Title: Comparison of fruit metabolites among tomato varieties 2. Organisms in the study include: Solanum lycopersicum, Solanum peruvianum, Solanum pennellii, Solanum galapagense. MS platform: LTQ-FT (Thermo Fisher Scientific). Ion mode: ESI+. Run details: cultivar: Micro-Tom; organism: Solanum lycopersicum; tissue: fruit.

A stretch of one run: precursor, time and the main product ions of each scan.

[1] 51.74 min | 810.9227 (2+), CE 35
m=665.9459 i=13
m=666.6606 i=7
m=679.7764 i=35
m=680.5385 i=28
m=722.5886 i=16
m=727.6369 i=6
m=736.5391 i=100
m=737.4228 i=15
m=787.8026 i=12
m=788.5423 i=11
m=1065.3640 i=9
m=1164.5354 i=20
m=1165.5713 i=10
m=1221.5189 i=6

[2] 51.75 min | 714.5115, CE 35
m=573.4273 i=100

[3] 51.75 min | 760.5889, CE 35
m=435.4370 i=30
m=450.1630 i=18
m=478.3289 i=25
m=496.3177 i=14
m=504.3551 i=61
m=546.7700 i=44
m=547.3706 i=51
m=561.0744 i=11
m=575.4710 i=100
m=598.4006 i=19
m=619.2134 i=20
m=627.0356 i=15
m=725.1214 i=17
m=743.2849 i=42

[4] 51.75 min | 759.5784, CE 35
m=449.2727 i=34
m=464.9959 i=17
m=473.3149 i=19
m=478.4517 i=62
m=496.4946 i=58
m=502.1834 i=100
m=503.3265 i=81
m=520.5500 i=26
m=548.7325 i=14
m=583.6649 i=38
m=589.4951 i=18
m=615.3616 i=18
m=617.7857 i=24
m=630.3287 i=48

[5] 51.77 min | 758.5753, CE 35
m=215.2181 i=21
m=478.4010 i=25
m=496.4420 i=53
m=502.5742 i=83
m=504.5690 i=100
m=573.4586 i=27
m=575.4600 i=35
m=582.3525 i=52
m=616.7426 i=82
m=617.5424 i=49
m=630.9203 i=58
m=642.8538 i=25
m=660.4924 i=16
m=699.3825 i=19

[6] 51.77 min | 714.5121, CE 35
m=573.4041 i=100

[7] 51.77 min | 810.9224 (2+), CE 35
m=665.7775 i=10
m=666.5157 i=8
m=679.7882 i=27
m=680.4708 i=28
m=722.5778 i=12
m=727.6202 i=6
m=736.5520 i=100
m=737.4048 i=10
m=787.8044 i=9
m=788.5559 i=9
m=793.4677 i=7
m=1065.3188 i=7
m=1164.4448 i=17
m=1165.5073 i=9

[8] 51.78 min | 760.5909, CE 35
m=309.1360 i=18
m=355.1420 i=15
m=455.4628 i=12
m=477.9711 i=9
m=478.9406 i=8
m=496.3615 i=32
m=497.4115 i=16
m=504.3905 i=17
m=547.1372 i=100
m=575.4883 i=58
m=617.5159 i=9
m=619.4673 i=27
m=662.7480 i=10
m=742.9376 i=25

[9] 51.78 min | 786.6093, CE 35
m=311.3194 i=9
m=502.4173 i=15
m=504.4612 i=48
m=506.5571 i=16
m=522.2587 i=10
m=524.2189 i=19
m=553.6263 i=100
m=554.5817 i=29
m=601.3439 i=13
m=603.1176 i=12
m=645.5944 i=28
m=736.7949 i=11
m=740.5127 i=13
m=757.4391 i=13

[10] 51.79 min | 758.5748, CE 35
m=281.1771 i=12
m=479.7440 i=47
m=496.3989 i=100
m=502.5617 i=57
m=504.5353 i=36
m=506.2602 i=11
m=615.4197 i=31
m=629.4416 i=13
m=683.6846 i=13
m=712.0715 i=17
m=713.4818 i=10
m=728.6736 i=19
m=739.3520 i=10
m=740.5422 i=12

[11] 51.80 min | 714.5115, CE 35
m=573.4201 i=100

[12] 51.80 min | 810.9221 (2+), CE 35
m=666.0231 i=13
m=679.8096 i=30
m=680.4666 i=24
m=722.6324 i=17
m=727.5919 i=5
m=736.5422 i=100
m=737.4102 i=16
m=787.7914 i=8
m=788.5383 i=13
m=793.1815 i=10
m=1065.4779 i=10
m=1164.4971 i=16
m=1165.5063 i=13
m=1221.5586 i=8

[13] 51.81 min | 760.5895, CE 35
m=281.0988 i=15
m=282.3279 i=16
m=320.2558 i=26
m=480.4508 i=18
m=481.8822 i=16
m=496.2919 i=30
m=503.8270 i=26
m=504.5095 i=36
m=547.0924 i=89
m=561.5817 i=14
m=562.3693 i=18
m=575.2734 i=100
m=662.6445 i=28
m=742.2312 i=24

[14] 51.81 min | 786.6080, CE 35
m=284.1371 i=5
m=502.4191 i=5
m=504.6152 i=19
m=548.5920 i=16
m=553.6916 i=100
m=601.5850 i=5
m=631.6676 i=5
m=643.3338 i=4
m=645.4474 i=10
m=708.0107 i=5
m=740.7339 i=8
m=743.6405 i=6
m=767.7081 i=4
m=768.4750 i=15

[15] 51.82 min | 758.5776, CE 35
m=319.3421 i=15
m=448.4280 i=9
m=478.3311 i=41
m=496.4116 i=62
m=502.5035 i=100
m=504.4374 i=26
m=514.3139 i=8
m=603.5047 i=7
m=616.5665 i=13
m=617.5366 i=13
m=630.3715 i=34
m=712.1306 i=22
m=738.9312 i=7
m=740.0002 i=41

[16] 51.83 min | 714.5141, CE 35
m=573.4197 i=100

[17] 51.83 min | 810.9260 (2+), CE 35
m=665.9034 i=24
m=680.0373 i=90
m=680.9042 i=9
m=722.5352 i=25
m=736.2568 i=100
m=737.0721 i=100
m=788.0920 i=30
m=793.1795 i=15
m=994.4472 i=9
m=1065.4084 i=11
m=1164.5277 i=33
m=1165.5227 i=18
m=1221.4836 i=13
m=1222.5425 i=8

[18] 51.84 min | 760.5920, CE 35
m=293.2450 i=30
m=478.3120 i=49
m=479.3790 i=27
m=480.5574 i=30
m=496.2305 i=85
m=501.8406 i=28
m=504.4489 i=85
m=522.0893 i=28
m=528.5749 i=25
m=546.6970 i=47
m=547.3131 i=83
m=553.9720 i=50
m=575.4930 i=100
m=630.3127 i=36

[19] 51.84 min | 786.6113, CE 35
m=280.8646 i=6
m=479.5302 i=4
m=501.2946 i=4
m=502.3019 i=6
m=504.4500 i=23
m=522.2374 i=7
m=524.6342 i=13
m=549.8721 i=5
m=553.6607 i=100
m=573.4254 i=3
m=658.3939 i=5
m=740.6077 i=4
m=766.8596 i=4
m=768.2666 i=5

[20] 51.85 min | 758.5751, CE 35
m=279.1077 i=12
m=330.2167 i=13
m=478.2357 i=100
m=496.4175 i=50
m=502.4213 i=42
m=520.2423 i=31
m=573.2840 i=12
m=575.5084 i=26
m=617.2120 i=35
m=630.3738 i=15
m=654.0147 i=15
m=683.4213 i=11
m=714.7191 i=14
m=740.5511 i=19

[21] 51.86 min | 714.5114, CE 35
m=573.4142 i=100

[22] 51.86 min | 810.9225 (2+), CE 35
m=666.0823 i=24
m=679.8453 i=54
m=680.4831 i=45
m=722.6151 i=24
m=736.2601 i=100
m=736.9369 i=89
m=788.0883 i=33
m=793.6133 i=16
m=994.4758 i=8
m=1065.4265 i=15
m=1164.4895 i=30
m=1165.5198 i=20
m=1221.4917 i=12
m=1222.5999 i=8

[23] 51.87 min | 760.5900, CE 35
m=422.1241 i=8
m=465.5360 i=10
m=478.4183 i=25
m=479.4828 i=9
m=496.3915 i=22
m=504.3934 i=72
m=511.7081 i=22
m=547.3781 i=15
m=575.4745 i=100
m=617.7115 i=29
m=672.5628 i=15
m=724.9227 i=8
m=736.0685 i=12
m=742.3529 i=18

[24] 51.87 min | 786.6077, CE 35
m=359.3113 i=13
m=477.5303 i=17
m=502.3990 i=11
m=504.4216 i=54
m=506.5788 i=35
m=522.4772 i=29
m=553.6996 i=100
m=554.4583 i=24
m=601.3634 i=30
m=603.5850 i=11
m=626.9189 i=13
m=645.4898 i=11
m=692.4891 i=15
m=740.0640 i=16

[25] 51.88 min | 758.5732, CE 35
m=341.1034 i=20
m=478.5306 i=17
m=496.4000 i=100
m=501.3804 i=38
m=502.4863 i=98
m=520.1396 i=26
m=559.6993 i=9
m=573.6901 i=20
m=575.7583 i=8
m=594.9497 i=12
m=617.2929 i=14
m=630.5554 i=22
m=714.2027 i=20
m=740.5422 i=27

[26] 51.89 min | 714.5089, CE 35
m=573.3735 i=100

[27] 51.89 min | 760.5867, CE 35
m=355.2228 i=26
m=478.3693 i=78
m=485.1401 i=19
m=496.2425 i=74
m=504.4777 i=100
m=505.3506 i=25
m=547.0518 i=91
m=549.4954 i=19
m=575.8140 i=25
m=576.4520 i=22
m=617.6242 i=18
m=619.4663 i=20
m=653.8192 i=23
m=742.9301 i=45

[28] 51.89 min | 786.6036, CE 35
m=478.5474 i=8
m=502.2548 i=7
m=504.4819 i=32
m=522.4620 i=22
m=524.0589 i=5
m=548.4631 i=17
m=553.4144 i=56
m=554.0676 i=100
m=601.3465 i=9
m=645.4618 i=44
m=729.6426 i=8
m=740.7769 i=16
m=747.3443 i=5
m=750.2657 i=8

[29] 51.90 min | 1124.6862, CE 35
m=994.5217 i=5
m=995.5504 i=7
m=1038.6252 i=4
m=1065.5696 i=54
m=1066.5652 i=100
m=1067.6116 i=3
m=1095.6202 i=2
m=1096.6750 i=3
m=1105.6482 i=11
m=1106.6210 i=26

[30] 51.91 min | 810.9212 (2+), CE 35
m=665.9953 i=12
m=680.0028 i=52
m=722.5533 i=15
m=728.0726 i=5
m=736.5363 i=100
m=737.4139 i=12
m=788.1111 i=19
m=793.0716 i=9
m=1065.4330 i=8
m=1066.5366 i=5
m=1164.4706 i=21
m=1165.4747 i=10
m=1221.4791 i=8
m=1222.5405 i=5

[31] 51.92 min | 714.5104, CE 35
m=573.4199 i=100

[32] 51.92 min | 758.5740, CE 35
m=311.1664 i=16
m=414.7863 i=15
m=478.4182 i=100
m=496.5356 i=76
m=502.3165 i=54
m=519.1787 i=11
m=536.6348 i=14
m=573.5125 i=33
m=575.1875 i=16
m=617.6164 i=67
m=662.7803 i=24
m=663.6869 i=26
m=705.2180 i=20
m=717.6479 i=13

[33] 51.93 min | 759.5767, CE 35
m=478.3204 i=100
m=479.5299 i=19
m=496.4986 i=50
m=502.2615 i=54
m=503.3490 i=45
m=533.5070 i=16
m=602.0002 i=28
m=617.7051 i=18
m=630.5179 i=27
m=661.6030 i=18
m=671.6567 i=40
m=684.3499 i=26
m=724.5167 i=23
m=741.4724 i=24

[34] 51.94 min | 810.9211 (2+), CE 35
m=666.0602 i=11
m=679.7891 i=27
m=680.4680 i=26
m=722.5766 i=15
m=727.6346 i=5
m=736.5532 i=100
m=737.4633 i=9
m=788.0610 i=20
m=793.1578 i=8
m=1065.3698 i=9
m=1066.4030 i=5
m=1164.5298 i=18
m=1165.5195 i=9
m=1221.4436 i=6

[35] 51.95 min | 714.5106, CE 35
m=573.3630 i=100

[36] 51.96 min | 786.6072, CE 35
m=478.3383 i=6
m=502.4647 i=17
m=504.5117 i=21
m=522.1270 i=12
m=524.1439 i=10
m=548.0420 i=20
m=553.7411 i=100
m=554.5651 i=11
m=645.2215 i=6
m=693.7683 i=6
m=739.3872 i=10
m=740.5900 i=16
m=768.4186 i=16
m=775.0846 i=11

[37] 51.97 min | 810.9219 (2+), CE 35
m=666.0447 i=28
m=680.0725 i=82
m=680.9418 i=9
m=722.5758 i=27
m=736.3146 i=100
m=736.9769 i=89
m=788.1714 i=39
m=793.5373 i=15
m=1065.4141 i=14
m=1066.5187 i=7
m=1164.4656 i=28
m=1165.4891 i=14
m=1221.5083 i=12
m=1222.4706 i=7

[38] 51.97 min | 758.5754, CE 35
m=477.9327 i=31
m=478.5712 i=63
m=479.2446 i=35
m=500.3849 i=28
m=501.3472 i=21
m=502.3824 i=100
m=503.9894 i=23
m=519.6311 i=48
m=560.2473 i=21
m=616.2495 i=31
m=617.4189 i=23
m=629.4233 i=47
m=683.5326 i=20
m=740.3102 i=66

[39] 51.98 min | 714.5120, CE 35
m=573.4384 i=100

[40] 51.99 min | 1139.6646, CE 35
m=1010.4698 i=5
m=1053.5128 i=3
m=1081.5686 i=100
m=1082.5575 i=4
m=1111.6039 i=3
m=1121.5751 i=36

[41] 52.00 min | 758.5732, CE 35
m=338.1502 i=13
m=429.1777 i=17
m=471.3399 i=12
m=478.5638 i=28
m=496.3621 i=34
m=498.3449 i=19
m=502.3485 i=100
m=505.6544 i=19
m=573.8851 i=10
m=575.3962 i=31
m=617.4518 i=13
m=630.0062 i=35
m=683.1281 i=11
m=740.3491 i=19

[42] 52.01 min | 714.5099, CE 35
m=573.3865 i=100

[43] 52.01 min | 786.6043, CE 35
m=427.2032 i=11
m=502.4392 i=10
m=504.2623 i=22
m=523.8921 i=11
m=548.3718 i=39
m=553.6362 i=100
m=554.5135 i=90
m=573.5508 i=12
m=601.8157 i=16
m=642.8013 i=13
m=645.4435 i=27
m=665.1652 i=12
m=669.7397 i=10
m=697.3042 i=11

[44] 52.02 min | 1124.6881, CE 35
m=864.5797 i=3
m=995.5819 i=7
m=1038.5383 i=4
m=1065.7101 i=18
m=1066.5934 i=100
m=1067.5813 i=4
m=1096.6366 i=4
m=1106.0494 i=7
m=1106.6685 i=24

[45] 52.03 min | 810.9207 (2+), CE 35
m=666.0552 i=20
m=680.0460 i=75
m=680.8958 i=7
m=722.6385 i=18
m=736.3670 i=100
m=737.0070 i=60
m=787.8391 i=13
m=788.5312 i=12
m=793.2177 i=11
m=1065.4199 i=11
m=1164.4921 i=25
m=1165.5293 i=14
m=1221.5286 i=12
m=1222.6400 i=7

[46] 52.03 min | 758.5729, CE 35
m=340.9652 i=21
m=478.4581 i=51
m=496.3989 i=64
m=500.2888 i=19
m=502.3010 i=100
m=615.3489 i=22
m=617.0298 i=29
m=618.1086 i=43
m=630.1152 i=23
m=713.0552 i=15
m=722.5347 i=17
m=736.4506 i=34
m=739.7129 i=17
m=740.6651 i=28

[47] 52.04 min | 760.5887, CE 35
m=478.1424 i=20
m=482.2496 i=8
m=496.6953 i=11
m=503.4122 i=11
m=504.4707 i=19
m=547.2906 i=100
m=553.7320 i=8
m=571.8413 i=8
m=575.4603 i=47
m=591.9883 i=9
m=619.3818 i=28
m=662.4814 i=14
m=742.9489 i=25
m=751.2701 i=14

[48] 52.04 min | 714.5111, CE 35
m=573.4134 i=100

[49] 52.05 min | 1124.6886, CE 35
m=864.5773 i=2
m=994.5264 i=3
m=995.5391 i=7
m=1038.7224 i=3
m=1065.5626 i=36
m=1066.5903 i=100
m=1067.6589 i=3
m=1096.6189 i=3
m=1105.7561 i=11
m=1106.6315 i=22

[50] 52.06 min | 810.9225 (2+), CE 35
m=666.0665 i=28
m=679.8531 i=51
m=680.5450 i=49
m=722.6220 i=25
m=727.6801 i=8
m=736.2903 i=100
m=736.9498 i=89
m=788.0322 i=42
m=793.4958 i=18
m=1065.4290 i=15
m=1164.4883 i=30
m=1165.5253 i=18
m=1221.5364 i=14
m=1222.5305 i=9

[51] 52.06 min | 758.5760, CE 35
m=320.2712 i=12
m=422.1354 i=10
m=436.0974 i=14
m=455.5437 i=15
m=478.3743 i=59
m=496.3735 i=65
m=502.3262 i=100
m=503.0469 i=13
m=573.1909 i=46
m=615.6603 i=13
m=617.7581 i=17
m=630.3057 i=34
m=699.1466 i=11
m=741.2022 i=14

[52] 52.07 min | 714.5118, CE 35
m=573.4146 i=100

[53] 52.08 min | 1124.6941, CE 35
m=995.5984 i=6
m=1038.5791 i=3
m=1066.4960 i=100
m=1067.6023 i=3
m=1096.5847 i=3
m=1106.5509 i=24

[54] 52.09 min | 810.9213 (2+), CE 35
m=666.0914 i=19
m=679.8188 i=54
m=680.4800 i=56
m=722.3569 i=12
m=723.1151 i=10
m=727.8879 i=14
m=736.2606 i=100
m=737.0284 i=79
m=787.8105 i=21
m=788.5573 i=12
m=793.1423 i=17
m=1065.4987 i=12
m=1164.5073 i=26
m=1165.5532 i=13

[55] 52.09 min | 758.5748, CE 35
m=281.0591 i=24
m=335.2271 i=14
m=464.5423 i=14
m=478.3252 i=33
m=495.9278 i=23
m=502.2664 i=100
m=532.7390 i=14
m=575.5907 i=27
m=617.6864 i=31
m=630.5110 i=22
m=683.4091 i=20
m=685.1656 i=14
m=712.3113 i=32
m=715.3191 i=15

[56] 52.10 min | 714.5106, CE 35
m=573.3923 i=100

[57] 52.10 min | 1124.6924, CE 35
m=994.9238 i=2
m=995.5896 i=7
m=1038.6267 i=3
m=1065.8085 i=11
m=1066.5905 i=100
m=1067.6083 i=4
m=1096.6331 i=3
m=1106.5833 i=27

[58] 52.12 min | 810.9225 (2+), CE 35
m=665.9943 i=22
m=680.0532 i=93
m=680.8852 i=12
m=722.3531 i=16
m=723.0765 i=17
m=736.3064 i=100
m=736.9724 i=97
m=788.1154 i=28
m=793.1452 i=19
m=1065.4810 i=12
m=1164.5103 i=30
m=1165.5294 i=16
m=1221.4194 i=11
m=1222.6075 i=8

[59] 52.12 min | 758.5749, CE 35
m=249.2573 i=25
m=470.2922 i=23
m=478.3129 i=74
m=496.4037 i=71
m=501.4507 i=40
m=502.5063 i=100
m=504.4832 i=29
m=520.3906 i=42
m=526.7252 i=42
m=601.4005 i=23
m=617.0744 i=56
m=683.6844 i=19
m=714.4297 i=21
m=742.3705 i=19

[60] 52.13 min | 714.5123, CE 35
m=573.3672 i=100
